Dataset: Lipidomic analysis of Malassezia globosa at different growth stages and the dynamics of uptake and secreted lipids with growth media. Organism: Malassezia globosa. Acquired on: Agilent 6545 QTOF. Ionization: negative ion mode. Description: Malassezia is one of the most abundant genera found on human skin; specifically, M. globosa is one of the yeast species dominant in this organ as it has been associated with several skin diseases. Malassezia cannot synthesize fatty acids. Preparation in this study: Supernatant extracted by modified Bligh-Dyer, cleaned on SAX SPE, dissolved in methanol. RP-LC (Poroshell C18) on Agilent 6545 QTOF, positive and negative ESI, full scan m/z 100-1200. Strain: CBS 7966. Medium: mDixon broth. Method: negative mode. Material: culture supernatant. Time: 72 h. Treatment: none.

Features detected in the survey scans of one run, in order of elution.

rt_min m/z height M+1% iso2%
21.25 118.997 1.4e3 - -
21.25 102.005 1.3e3 - -
21.25 216.016 1.1e3 - -
21.26 139.007 1.7e3 - -
21.26 218.053 1.1e3 - -
21.26 530.321 1.9e3 - -
21.26 118.000 1.0e3 - -
21.27 175.873 1.1e3 - -
21.28 756.633 1.0e3 - -
21.28 415.323 1.5e3 - -
21.29 170.833 1.2e3 - -
21.32 543.317 1.3e3 - -
21.33 248.961 1.4e3 - -
21.33 115.002 1.6e3 - -
21.34 460.333 1.3e3 - -
21.34 233.009 2.3e3 - -
21.34 186.007 2.2e3 - -
21.34 133.010 1.8e3 - -
21.34 446.321 1.6e3 - -
21.34 444.322 1.3e3 - -
21.34 128.998 1.3e3 - -
21.34 203.002 9.9e2 - -
21.34 313.217 9.8e2 - -
21.35 105.017 2.3e3 - -
21.35 313.079 1.9e3 - -
21.35 261.004 1.6e3 - -
21.35 134.895 1.5e3 - -
21.35 104.021 1.3e3 - -
21.35 487.365 1.2e3 - -
21.35 414.312 1.1e3 - -
21.35 272.985 1.1e3 - -
21.35 185.010 1.0e3 - -
21.36 218.053 1.9e3 - -
21.36 165.041 1.9e3 - -
21.36 472.318 1.7e3 - -
21.36 399.312 1.5e3 - -
21.36 456.303 2.3e3 - -
21.36 415.307 1.9e3 - -
21.36 291.051 1.8e3 - -
21.36 415.324 1.7e3 - -
21.36 297.048 1.3e3 - -
21.36 501.362 1.2e3 51 -
21.36 260.008 1.1e3 - -
21.36 755.533 1.0e3 - -
21.36 1454.338 1.0e3 120 -
21.36 414.327 9.4e2 - -
21.37 223.029 2.3e3 - -
21.37 371.066 1.3e3 31 -
21.37 104.001 1.2e3 - -
21.37 431.300 1.1e3 - -
21.37 487.361 1.1e3 - -
21.37 489.317 1.7e3 - -
21.37 527.449 1.5e3 53 -
21.37 509.317 1.3e3 - -
21.37 457.321 1.2e3 - -
21.38 428.271 2.0e3 - -
21.38 145.049 1.5e3 - -
21.38 290.055 1.5e3 - -
21.38 413.309 1.2e3 - -
21.38 191.001 1.2e3 - -
21.38 275.057 1.1e3 - -
21.38 165.001 9.3e2 - -
21.41 474.316 1.7e3 - -
21.41 202.999 1.1e3 - -
21.42 132.868 1.4e3 - -
21.42 128.999 1.1e3 - -
21.42 144.052 1.0e3 - -
21.42 274.061 1.0e3 - -
21.43 104.997 1.5e3 - -
21.44 783.563 1.1e3 55 -
21.44 415.307 1.1e3 - -
21.44 114.005 9.3e2 - -
21.47 147.008 1.4e3 - -
21.51 191.000 1.0e3 - -
21.52 490.314 1.1e3 - -
21.52 248.961 9.4e2 - -
21.54 452.299 1.1e3 - -
21.58 255.234 9.7e2 - -
21.59 559.328 9.7e2 - -
21.60 157.014 1.3e3 - -
21.63 309.174 1.2e3 - -
21.63 461.330 1.1e3 - -
21.65 472.386 9.9e2 - -
21.65 297.154 9.7e2 - -
21.67 146.012 1.3e3 - -
21.67 429.304 1.3e3 - -
21.68 165.041 2.3e3 - -
21.68 415.317 1.5e3 - -
21.68 1834.419 1.3e3 90 90
21.68 313.079 1.7e3 - -
21.70 248.972 9.9e2 - -
21.70 265.149 1.5e3 - -
21.71 518.322 1.0e3 - -
21.72 255.233 9.7e2 - -
21.73 335.013 9.7e2 - -
21.73 501.323 9.5e2 - -
21.74 572.313 9.4e2 - -
21.74 170.833 1.1e3 - -
21.75 157.011 1.1e3 - -
21.75 175.873 1.0e3 - -
21.75 118.996 1.7e3 - -
21.77 104.001 1.0e3 - -
21.77 148.008 9.4e2 - -
21.77 218.928 1.6e3 - -
21.77 824.633 9.9e2 - -
21.78 444.354 9.6e2 - -
21.79 532.319 1.2e3 - -
21.79 531.317 2.0e3 - -
21.80 1641.350 1.8e3 114 -
21.80 340.205 1.1e3 - -
21.80 371.068 1.0e3 - -
21.80 560.329 9.7e2 - -
21.80 1527.354 2.2e3 115 -
21.81 297.048 1.7e3 29 32
21.81 415.315 1.4e3 - -
21.82 1531.354 2.1e3 71 46
21.83 501.308 1.0e3 - -
21.85 104.997 2.0e3 - -
21.85 163.003 1.0e3 - -
21.86 297.153 9.7e2 - -
21.87 530.321 1.6e3 - -
21.87 415.306 1.5e3 - -
21.87 206.014 1.0e3 - -
21.88 415.322 1.6e3 - -
21.89 309.175 1.1e3 - -
21.89 559.323 1.0e3 - -
21.90 461.330 1.3e3 - -
21.90 156.013 1.3e3 - -
21.92 161.004 1.0e3 - -
21.92 186.956 1.0e3 - -
21.93 202.019 1.4e3 - -
21.93 1527.361 9.8e2 - -
21.93 755.625 2.1e3 - -
21.93 162.007 1.0e3 - -
21.94 337.207 2.1e3 - -
21.95 825.630 1.4e3 - -
21.95 558.332 1.0e3 - -
21.96 142.925 1.3e3 - -
21.98 191.016 1.8e3 - -
21.98 203.016 1.4e3 - -
21.98 490.318 1.1e3 - -
21.98 248.961 1.0e3 - -
21.98 175.873 9.6e2 - -
22.00 139.007 1.5e3 - -
22.00 157.015 1.1e3 - -
22.00 381.233 9.3e2 - -
22.00 415.317 1.4e3 - -
22.01 543.318 1.4e3 - -
22.01 559.330 9.8e2 53 -
22.02 207.010 1.4e3 - -
22.04 769.623 1.2e3 48 -
22.04 415.323 1.8e3 - -
22.04 134.894 1.7e3 - -
22.04 460.333 1.3e3 - -
22.04 265.052 1.0e3 - -
22.05 461.330 1.8e3 - -
22.05 487.364 1.5e3 - -
22.05 114.005 1.1e3 - -
22.05 247.062 1.1e3 - -
22.05 240.061 9.7e2 - -
22.05 299.202 9.4e2 - -
22.05 313.080 2.3e3 - -
22.05 1527.354 1.6e3 113 -
22.05 202.999 1.3e3 - -
22.05 202.002 9.9e2 - -
22.06 453.291 2.2e3 - -
22.06 260.008 1.3e3 - -
22.06 414.310 1.0e3 - -
22.06 200.059 9.9e2 - -
22.07 297.048 2.4e3 33 -
22.07 431.300 1.5e3 31 -
22.07 510.319 1.5e3 36 -
22.07 444.322 1.3e3 - -
22.07 255.234 1.2e3 - -
22.07 607.459 1.2e3 - -
22.07 272.985 1.1e3 - -
22.07 764.602 1.1e3 - -
22.07 149.009 9.4e2 - -
22.07 191.001 2.0e3 - -
22.07 145.049 1.9e3 - -
22.07 274.060 1.7e3 - -
22.07 261.005 1.6e3 - -
22.07 429.302 1.4e3 - -
22.07 529.465 1.4e3 - -
22.07 264.055 1.2e3 - -
22.07 528.452 1.1e3 - -
22.07 236.106 9.5e2 - -
22.07 217.053 9.4e2 - -
22.08 232.013 2.2e3 - -
22.08 371.067 1.9e3 - -
22.08 509.317 1.6e3 - -
22.08 399.312 1.6e3 - -
22.08 500.365 1.5e3 - -
22.08 314.080 1.2e3 - -
22.08 201.056 1.1e3 - -
22.08 275.057 1.5e3 - -
22.08 104.021 1.3e3 - -
22.08 419.322 1.0e3 - -
22.08 224.029 9.4e2 - -
22.09 418.326 1.7e3 - -
